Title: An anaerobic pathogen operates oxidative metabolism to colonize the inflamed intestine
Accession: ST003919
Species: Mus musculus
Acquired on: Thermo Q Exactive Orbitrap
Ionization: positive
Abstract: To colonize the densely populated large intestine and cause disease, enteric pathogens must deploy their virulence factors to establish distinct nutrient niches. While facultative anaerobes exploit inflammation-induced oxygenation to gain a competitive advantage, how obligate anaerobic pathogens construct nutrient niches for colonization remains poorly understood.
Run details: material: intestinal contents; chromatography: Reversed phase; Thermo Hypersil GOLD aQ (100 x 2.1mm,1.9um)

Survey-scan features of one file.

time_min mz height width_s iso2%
5.24 305.0769 5.7e6 3 1
5.25 231.1705 3.2e6 3 -
5.26 155.1544 1.9e6 4 -
5.27 624.2149 2.1e6 4 7
5.27 118.0862 1.9e6 8 -
5.28 467.2502 1.0e6 2 -
5.29 453.2345 8.3e6 3 3
5.29 435.2402 1.6e6 3 -
5.29 362.1558 7.7e5 3 -
5.30 362.1921 9.8e5 3 -
5.31 396.1403 2.9e6 3 3
5.32 560.3041 1.1e6 2 -
5.35 286.1399 1.2e6 3 -
5.35 324.1555 8.4e5 3 -
5.36 281.1133 6.7e6 3 1
5.36 265.1548 4.5e6 3 1
5.36 375.1875 1.0e6 3 -
5.36 295.1654 9.2e5 3 -
5.38 118.0862 1.9e6 11 -
5.39 300.1555 1.2e6 3 -
5.40 362.1558 4.2e6 4 -
5.40 89.0601 9.2e5 6 -
5.40 273.1866 8.6e5 2 -
5.42 279.1374 1.9e6 3 5
5.42 149.0745 8.5e5 1 5
5.43 236.6785 1.5e6 3 -
5.43 472.3495 9.9e5 3 -
5.44 263.1391 3.1e6 3 -
5.44 548.2565 9.8e5 3 5
5.45 374.1082 9.2e5 3 -
5.45 451.2552 9.1e5 3 -
5.45 147.0442 1.8e6 3 -
5.46 300.2018 2.3e6 3 -
5.47 248.1031 9.4e5 3 -
5.48 614.3874 2.2e6 3 6
5.48 433.2295 1.6e6 3 -
5.48 307.6973 4.3e6 3 -
5.50 349.1507 8.8e5 3 -
5.51 344.2055 9.1e5 2 -
5.52 308.1949 8.1e5 2 -
5.52 329.7104 9.4e5 2 -
5.55 315.1187 8.3e5 3 -
5.56 118.0862 1.9e6 3 -
5.56 390.1870 9.2e5 3 -
5.57 351.2189 4.0e6 3 -
5.58 396.1402 1.8e6 3 2
5.59 389.2394 1.3e6 3 -
5.59 488.7279 4.5e6 3 -
5.59 265.1547 1.4e6 3 -
5.59 343.1612 8.3e5 3 -
5.60 118.0862 1.8e6 3 -
5.63 334.2126 1.7e6 2 -
5.65 285.1082 1.1e6 3 -
5.66 118.0862 2.0e6 3 -
5.66 286.1398 4.1e6 3 1
5.66 162.0551 1.9e6 1 -
5.66 419.1524 9.1e5 2 -
5.66 532.2621 8.5e5 3 -
5.67 536.2934 4.1e6 3 -
5.67 376.1715 1.2e6 3 -
5.67 414.1970 7.6e5 2 11
5.68 439.2551 1.7e6 2 3
5.68 316.1503 1.1e6 3 -
5.68 85.0846 1.0e6 2 -
5.69 190.0500 1.0e6 2 -
5.69 295.1289 1.7e6 3 -
5.69 437.0956 1.1e6 2 -
5.70 162.0550 4.0e6 3 -
5.70 230.0425 3.1e6 3 -
5.70 300.1554 9.5e5 3 -
5.72 378.1296 1.0e6 3 -
5.73 323.1602 2.8e6 3 -
5.74 130.1591 5.0e6 1 -
5.75 130.1592 5.7e6 1 -
5.76 130.1591 5.2e6 2 -
5.78 401.2032 1.0e6 4 -
5.80 432.2455 1.3e6 2 -
5.80 410.1559 1.0e6 4 -
5.84 254.1024 4.7e6 2 1
5.84 247.1079 7.4e5 4 -
5.84 310.1472 1.4e6 3 6
5.84 299.1603 7.7e5 3 -
5.84 529.3039 2.2e6 2 -
5.84 383.1925 7.4e5 4 -
5.86 263.1028 2.0e6 3 -
5.87 245.1861 3.3e6 3 -
5.90 341.6979 3.4e6 2 -
5.90 147.0442 2.0e6 1 -
5.90 118.0862 1.9e6 7 -
5.90 469.2407 1.2e6 3 -
5.91 682.3884 1.4e6 2 7
5.91 448.2192 2.5e6 3 3
5.91 570.3248 1.4e6 3 -
5.92 222.0763 2.7e6 3 -
5.92 147.0442 2.2e6 2 -
5.93 334.2125 7.7e5 3 -
5.94 269.1133 9.5e5 3 -
5.98 433.7222 1.5e6 2 -
5.98 422.7574 2.0e6 3 -
5.98 626.2163 1.9e6 3 7
5.98 648.1982 1.5e6 3 7
5.98 586.2894 9.6e5 2 -
5.98 391.1952 9.0e5 3 -
5.98 282.1741 8.1e5 3 -
5.99 467.2504 2.0e6 3 4
5.99 504.7355 9.0e5 8 -
5.99 279.1341 8.3e5 3 -
5.99 346.1974 7.5e5 3 -
6.01 353.1708 1.3e6 3 -
6.02 384.1865 1.0e6 3 -
6.02 295.1654 9.2e5 3 -
6.02 215.0818 9.0e5 4 -
6.03 396.1404 1.7e6 6 -
6.04 118.0862 1.9e6 7 -
6.04 360.2130 8.8e5 3 -
6.05 398.2400 5.1e6 3 -
6.06 330.1660 1.1e6 3 -
6.07 118.0862 1.9e6 2 -
6.08 217.0974 1.4e6 3 -
6.10 409.2157 1.8e6 3 4
6.10 455.2137 9.6e5 3 4
6.16 320.1242 7.9e6 3 1
6.16 344.2280 1.8e6 3 -
6.19 346.1973 1.4e6 3 -
6.19 556.2971 1.3e6 3 6
6.19 483.2452 9.6e5 5 -
6.20 118.0862 2.0e6 11 -
6.20 85.0846 9.8e5 1 -
6.21 565.1766 5.6e6 3 6
6.21 587.1585 4.1e6 3 6
6.21 300.1555 7.5e5 3 -
6.22 522.8139 1.1e6 3 -
6.23 348.8783 1.3e6 3 -
6.23 433.1343 6.3e6 3 4
6.23 455.1161 3.8e6 3 4
6.23 85.0846 1.0e6 3 -
6.26 572.3117 1.7e6 3 -
6.27 401.7373 7.6e5 2 -
6.28 265.1549 1.4e6 3 -
6.29 393.1518 1.1e6 3 -
6.30 118.0863 1.7e6 2 -
6.33 362.2173 1.3e6 3 -
6.34 289.1395 2.4e6 3 -
6.35 377.1456 1.3e6 3 -
6.35 189.1487 9.6e5 3 -
6.36 373.2446 1.4e6 3 -
6.36 245.1861 9.9e5 3 -
6.37 510.2540 9.7e5 3 -
6.39 306.1184 1.0e6 3 -
6.39 320.1242 2.6e6 3 -
6.39 118.0862 1.8e6 7 -
6.40 418.7062 1.8e6 3 -
6.40 511.7634 1.6e6 2 -
6.42 660.2263 7.7e5 3 6
6.43 344.1454 7.4e5 4 -
6.44 562.6287 1.5e6 3 -
6.46 118.0862 1.8e6 3 -
6.47 493.2812 1.4e6 3 5
6.47 329.7161 8.8e5 2 -
6.48 227.1280 1.8e6 3 -
6.51 401.2033 8.4e5 10 -
6.51 451.2532 1.5e6 2 -
6.51 560.7674 8.3e5 3 -
6.53 253.6581 1.6e6 3 -
6.53 506.3090 9.4e5 3 5
6.54 474.2511 1.1e6 2 -
6.54 118.0862 1.9e6 3 -
6.56 363.7291 1.7e6 4 -
6.60 229.0974 1.8e6 3 -
6.61 245.1861 1.6e6 3 -
6.61 311.6816 1.1e6 3 -
6.61 622.3560 7.5e5 2 -
6.61 83.0609 7.8e5 44 -
6.63 515.3190 3.8e6 3 4
6.63 537.3009 1.0e6 3 5
6.64 311.1213 1.6e6 3 -
6.64 565.1553 1.3e6 3 5
6.65 252.0867 4.1e6 3 -
6.65 177.0547 1.8e6 3 -
6.65 378.7072 1.5e6 5 -
6.65 83.0609 8.7e5 3 -
6.65 252.1594 7.9e5 3 -
6.66 118.0862 2.0e6 7 -
6.66 765.3706 1.9e6 2 3
6.66 510.5832 3.9e6 2 -
6.67 339.1551 3.0e6 3 -
6.67 765.8721 1.5e6 2 -
6.67 333.6659 9.1e5 2 -
6.67 472.2460 8.6e5 3 -
6.67 291.1739 7.6e5 3 -
6.68 581.3408 9.3e5 2 -
6.68 302.2074 9.2e5 3 -
6.69 248.1143 2.1e6 3 4
6.70 481.1793 9.7e5 2 -
6.71 283.1077 1.3e6 3 -
6.72 633.2568 1.1e6 3 -
6.72 469.1898 8.2e5 3 -
6.72 387.1560 8.6e6 3 5
6.72 235.1112 7.0e6 3 5
6.72 347.1635 1.6e6 3 6
